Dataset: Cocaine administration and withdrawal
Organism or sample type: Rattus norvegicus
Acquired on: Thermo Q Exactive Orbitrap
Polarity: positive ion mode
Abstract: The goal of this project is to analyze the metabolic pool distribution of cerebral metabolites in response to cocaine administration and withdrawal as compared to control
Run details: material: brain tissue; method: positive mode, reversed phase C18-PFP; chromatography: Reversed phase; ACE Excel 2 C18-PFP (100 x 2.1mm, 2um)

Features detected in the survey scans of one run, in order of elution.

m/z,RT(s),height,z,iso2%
146.2,31,9.3e5,-,-
234.8,33,2.6e5,1,-
105.1,33,1.5e6,1,-
218.8,33,1.5e6,1,-
119.0,33,6.7e5,-,-
166.9,33,5.9e5,-,-
220.8,33,4.5e5,1,-
123.0,34,6.9e6,1,14
150.9,34,3.4e6,1,17
136.9,34,1.9e6,-,-
164.8,34,9.3e5,-,-
139.0,34,6.2e5,1,-
138.1,34,4.6e5,-,-
133.0,34,4.5e5,1,26
232.8,34,4.0e5,-,-
89.2,34,2.4e5,-,-
234.0,34,2.3e5,-,-
180.9,34,1.6e5,-,-
103.2,34,5.8e5,-,-
178.9,34,3.1e5,-,-
166.1,34,3.0e5,-,-
121.1,34,2.2e5,-,-
147.2,35,3.8e6,1,5
185.1,37,2.6e5,-,-
107.1,38,5.4e5,-,-
190.9,38,4.9e5,-,-
168.9,38,4.6e5,-,-
207.0,38,2.8e5,-,-
274.9,38,2.6e5,-,-
342.8,38,2.3e5,-,-
510.7,38,2.0e5,1,-
358.9,38,1.9e5,-,-
494.8,38,1.8e5,1,-
290.9,38,1.8e5,-,-
426.7,38,1.7e5,-,-
213.1,38,3.7e5,1,-
194.1,38,3.0e5,-,-
197.2,38,1.7e5,-,-
175.2,39,6.0e6,1,1
156.1,39,1.6e6,1,-
104.2,39,1.4e7,1,5
170.1,39,5.3e5,-,-
224.1,39,2.3e5,-,-
222.1,39,1.8e5,-,-
266.2,39,1.7e5,1,-
133.1,39,2.7e5,-,-
151.1,39,2.0e5,-,-
90.1,40,1.6e7,1,-
184.1,40,4.6e6,1,-
216.1,40,6.8e5,1,-
134.2,40,2.9e5,-,-
215.0,40,2.3e5,-,-
277.0,40,5.0e5,1,-
270.0,40,2.4e5,1,-
258.1,41,5.7e6,1,2
162.2,41,4.1e6,1,-
120.1,41,2.7e6,-,-
306.9,41,2.7e5,1,-
132.2,41,2.5e5,-,-
148.1,41,1.7e7,1,1
294.8,41,2.6e5,1,-
333.9,41,1.9e5,-,-
299.9,41,1.8e5,1,-
291.2,41,1.7e5,1,-
198.1,41,8.0e5,-,-
334.7,41,6.3e5,1,-
327.7,41,4.4e5,1,-
169.1,42,4.0e5,-,-
121.2,42,3.7e5,1,-
252.1,42,3.1e5,-,-
319.9,42,1.8e5,1,-
248.1,42,1.8e5,-,-
166.1,42,1.9e6,1,5
170.1,42,3.8e5,1,-
118.2,42,3.2e5,1,-
356.9,42,1.7e5,-,-
349.9,42,1.7e5,1,16
286.0,42,7.7e5,1,6
278.9,42,6.8e5,1,4
205.2,42,3.3e5,1,17
99.1,43,1.8e5,1,-
489.9,43,1.7e5,1,-
285.2,43,1.6e5,-,-
146.2,43,9.5e5,1,-
440.8,43,5.6e5,1,4
191.1,43,4.5e5,1,-
282.1,43,3.1e5,1,10
173.1,43,2.8e5,-,-
310.1,44,5.1e5,1,-
153.0,44,3.8e5,-,-
514.8,44,2.9e5,1,4
127.1,44,2.8e5,1,19
93.1,44,1.8e7,1,1
110.2,44,1.5e6,-,-
104.2,44,1.4e6,1,-
684.8,44,1.4e6,1,8
111.0,44,1.2e6,-,-
124.9,44,1.1e6,-,-
360.0,44,5.9e5,1,6
782.7,44,3.9e5,1,13
324.9,44,1.9e5,-,-
185.0,44,3.5e6,1,2
203.2,44,1.1e6,1,-
701.8,44,4.4e5,1,11
222.0,44,2.9e5,-,-
116.1,45,3.2e7,1,-
230.9,45,2.0e6,1,2
207.7,45,6.4e5,1,-
162.1,45,5.5e5,-,-
457.9,45,4.0e5,1,9
230.3,45,3.6e5,-,-
336.9,46,1.9e5,-,-
272.0,48,1.6e6,1,4
525.7,48,4.3e5,1,-
508.8,48,9.6e5,1,6
525.3,48,2.2e5,-,-
758.8,49,3.5e5,1,8
775.5,49,1.8e5,1,-
198.1,49,2.6e5,-,-
175.1,50,2.2e6,-,-
522.0,50,1.1e6,1,6
504.7,50,3.7e5,1,8
486.8,50,3.5e5,1,7
168.2,50,2.0e5,-,-
306.1,51,2.5e5,1,-
176.2,51,6.1e5,1,-
255.1,52,3.0e6,1,2
123.1,52,1.7e5,-,-
150.1,53,9.4e5,1,9
666.8,54,9.2e5,1,8
683.9,54,8.9e5,1,9
145.2,54,2.3e5,-,-
278.1,55,7.7e5,1,4
160.2,55,3.8e5,1,-
368.9,56,3.8e5,-,-
136.1,56,2.5e5,-,-
433.9,57,2.1e5,1,5
174.2,57,4.7e5,1,-
666.9,57,6.3e5,1,6
130.7,57,1.8e5,-,-
784.1,58,1.1e6,1,10
118.1,59,4.1e7,1,-
234.8,59,1.5e6,1,2
177.9,59,1.8e5,1,-
244.0,59,4.8e5,1,-
486.9,59,1.8e5,1,-
146.1,60,1.0e6,1,-
130.1,62,1.0e6,1,-
217.2,62,2.1e5,1,-
113.1,63,3.6e5,-,-
189.2,63,2.8e5,1,-
104.2,63,1.9e5,-,-
828.9,64,1.2e6,1,9
846.0,64,8.4e5,1,13
828.1,64,2.2e5,-,-
324.0,64,1.9e5,1,-
845.4,64,1.8e5,-,-
256.2,65,1.8e5,1,-
204.2,65,1.6e5,-,-
170.1,66,7.6e6,1,1
998.0,66,4.2e5,1,7
130.2,66,2.9e5,-,-
169.1,67,1.3e6,-,-
336.9,67,5.8e5,1,-
672.4,67,3.2e5,1,-
176.1,67,2.5e5,-,-
124.1,67,9.2e5,-,-
504.4,67,2.7e5,1,-
671.9,67,1.8e5,-,-
153.1,68,2.1e7,1,4
304.8,68,1.7e5,-,-
992.7,68,1.6e5,1,15
150.1,69,6.4e6,1,-
102.2,69,2.7e5,-,-
198.2,69,1.8e5,-,-
488.5,69,1.6e5,1,-
990.9,69,3.3e5,1,-
280.1,70,5.4e6,1,3
149.0,70,1.1e6,-,-
166.1,70,8.1e5,1,-
123.1,70,3.6e5,-,-
131.1,70,1.7e5,-,-
137.1,70,1.3e6,1,-
230.2,70,2.0e5,1,-
114.2,70,6.0e5,1,-
93.1,71,1.1e6,1,-
282.2,73,2.3e5,1,-
658.0,74,1.9e5,1,-
747.5,75,2.1e5,-,-
748.3,75,1.7e5,-,-
756.1,75,1.7e5,-,-
820.3,75,6.0e5,1,-
739.1,75,4.3e5,-,-
747.8,75,3.8e5,-,-
316.2,75,2.8e5,-,-
739.7,75,1.8e5,1,-
828.8,76,5.2e5,-,-
820.7,76,2.2e5,1,-
901.0,76,4.2e5,1,8
909.6,76,2.8e5,1,-
918.2,76,2.1e5,1,-
990.7,76,1.8e5,1,12
202.2,77,3.6e5,1,-
982.1,77,2.5e5,1,7
153.1,77,1.0e6,1,-
312.1,77,4.8e5,1,8
348.1,77,3.9e5,1,-
259.1,77,3.8e5,1,-
107.1,77,3.3e5,1,-
391.1,77,2.0e5,1,-
221.1,77,1.7e5,-,-
124.2,78,4.5e5,-,-
139.0,78,3.0e5,-,-
130.1,78,5.1e5,-,-
225.1,79,2.8e6,1,3
223.2,79,1.8e5,-,-
162.0,79,1.6e5,-,-
241.2,79,2.3e5,1,-
288.8,79,1.9e5,-,-
374.1,80,2.1e5,-,-
233.2,80,3.7e5,1,-
190.1,80,2.1e5,1,-
429.8,80,1.1e6,1,3
488.7,80,7.6e5,1,5
673.7,80,2.0e5,-,-
375.0,80,1.9e5,-,-
186.1,81,6.3e6,1,1
429.1,81,3.0e5,-,-
245.1,81,1.3e6,1,-
182.2,81,4.3e5,1,-
196.1,82,6.2e5,1,16
238.1,84,8.9e5,1,-
119.1,84,6.3e5,1,-
136.1,84,2.8e5,-,-
181.2,84,2.1e5,-,-
145.1,84,8.3e5,-,-
96.8,84,3.5e5,-,-
386.0,84,2.6e5,1,-
364.8,84,1.6e5,-,-
346.0,85,4.2e5,1,-
260.2,86,1.9e5,-,-
152.1,86,2.5e5,-,-
135.1,86,2.5e5,-,-
268.1,87,2.5e5,1,-
468.4,88,2.6e5,1,-
262.9,88,2.0e6,1,2
538.0,88,5.3e5,-,-
252.1,88,4.5e5,1,-
86.2,88,3.0e5,-,-
132.1,88,5.6e7,1,-
262.2,88,6.7e5,-,-
276.0,88,4.2e5,1,-
284.0,90,1.3e6,1,3
551.1,90,2.4e5,-,-
552.8,90,1.9e5,-,-
536.8,90,2.6e6,1,5
269.0,90,2.3e6,1,3
402.7,91,1.4e6,1,-
135.1,91,2.0e7,1,1
399.7,91,9.8e5,1,-
89.2,91,2.0e5,-,-
265.8,92,1.4e6,1,-
262.1,92,3.5e5,-,-
86.3,92,3.0e5,1,-
132.2,92,3.4e7,1,-
262.8,92,1.4e6,1,11
159.1,94,3.8e5,1,-
126.2,95,3.3e5,-,-
194.1,96,2.7e5,-,-
212.0,96,2.0e5,1,-
294.1,96,5.6e6,1,2
180.1,97,5.9e5,-,-
145.2,97,4.1e5,-,-
371.1,98,5.6e5,1,5
288.2,98,2.7e5,1,5
285.0,99,2.8e5,1,-
183.1,100,2.0e5,-,-
198.1,101,2.4e5,-,-
285.1,101,2.0e5,1,-
133.2,104,1.6e5,-,-
209.1,105,1.1e7,1,1
416.8,105,4.8e5,1,-
298.0,105,1.7e5,1,-
525.5,106,2.8e5,1,-
371.1,106,1.6e5,-,-
290.1,109,2.2e5,1,-
273.1,110,2.1e5,-,-
408.9,110,1.7e5,1,-
413.9,111,2.4e5,1,-
239.1,111,2.9e5,1,9
360.1,112,3.0e5,1,-
174.2,112,1.9e7,1,1
347.0,112,6.1e5,1,3
247.2,112,2.7e5,1,-
151.2,112,2.1e5,1,-
338.9,113,3.2e5,1,-
166.1,113,3.6e7,1,1
330.8,113,1.6e6,1,-
330.2,113,2.7e5,-,-
120.2,114,2.8e5,1,-
362.7,114,2.3e5,1,-
441.7,114,1.7e5,1,12
198.1,114,3.2e6,1,2
550.7,115,1.8e5,-,-
413.3,115,1.6e5,1,-
328.1,116,2.6e6,1,-
360.1,116,3.0e5,1,-
455.6,116,1.7e5,-,-
428.7,117,1.6e5,1,-
520.0,118,5.5e5,1,6
269.1,119,3.5e5,1,8
196.1,119,2.9e5,-,-
249.3,120,6.1e5,1,-
220.2,122,4.0e6,1,2
384.2,122,9.0e5,1,-
438.7,122,2.0e5,1,8
460.9,122,1.6e5,1,24
630.6,123,2.2e5,1,-
473.4,123,4.4e5,1,-
358.0,124,1.7e6,1,4
714.9,124,6.5e5,1,8
376.0,124,1.8e5,1,-
512.3,124,2.0e5,-,-
357.4,124,1.9e5,-,-
386.1,124,1.6e5,1,-
342.0,124,1.6e5,1,-
189.2,125,2.0e5,1,-
418.0,126,1.7e5,1,22
555.3,128,3.3e5,-,-
416.8,128,2.7e5,-,-
469.4,128,1.7e6,-,-
625.5,128,1.1e6,-,-
375.8,128,5.8e5,-,-
357.9,129,2.7e5,1,-
162.1,129,2.1e5,-,-
519.9,129,1.6e5,-,-
316.1,130,2.5e5,1,-
471.9,131,1.8e5,-,-
588.5,131,2.9e5,-,-
441.6,131,2.3e5,-,-
367.1,132,9.6e5,1,4
210.1,133,1.3e7,1,2
196.1,133,7.1e5,1,-
419.0,133,6.3e5,1,7
404.9,133,3.4e5,1,8
209.2,133,1.4e6,-,-
418.2,133,2.0e5,-,-
413.9,134,6.3e5,1,5
301.3,134,3.3e5,-,-
399.9,134,1.7e5,1,-
707.3,134,2.1e5,-,-
354.2,134,1.8e5,1,-
205.1,135,3.2e7,1,1
408.9,135,2.4e6,1,5
188.2,135,4.2e5,1,-
471.9,135,3.7e5,1,7
707.8,135,2.1e5,-,-
817.5,135,1.8e5,-,-
408.3,135,4.2e5,-,-
223.2,135,1.8e5,1,-
288.2,135,1.8e5,-,-
431.1,137,1.7e5,1,-
494.9,137,2.0e5,1,-
465.0,138,8.6e5,-,-
696.7,138,4.0e5,1,-
316.2,138,1.8e5,1,8
459.7,139,2.1e5,-,-
301.3,139,1.1e6,1,3
612.3,139,1.8e5,1,-
508.0,142,5.3e5,1,-
507.3,142,4.8e5,-,-
130.2,142,3.7e6,1,-
445.0,142,2.9e5,-,-
593.1,143,5.0e5,1,-
397.9,144,2.5e5,-,-
146.2,145,2.2e5,-,-
616.7,147,3.2e5,-,-
114.2,148,4.5e5,1,-
300.1,148,3.1e5,-,-
597.2,149,2.8e5,1,-
596.2,149,2.7e5,-,-
426.8,149,3.9e5,-,-
427.5,149,1.7e5,1,-
440.4,150,3.1e5,-,-
666.4,151,1.7e5,1,-
227.2,152,2.4e5,1,-
542.0,152,1.6e5,-,-
469.6,152,1.0e6,-,-
703.7,152,5.9e5,1,-
197.0,153,6.4e5,-,-
198.1,153,2.1e5,-,-
536.1,153,2.0e5,1,-
416.1,154,1.6e6,1,6
598.1,154,2.8e5,-,-
170.2,154,1.9e6,1,2
187.0,154,5.4e5,1,-
336.7,154,4.4e5,-,-
359.1,154,3.4e5,-,-
337.8,154,2.2e5,1,-
360.1,154,1.6e5,-,-
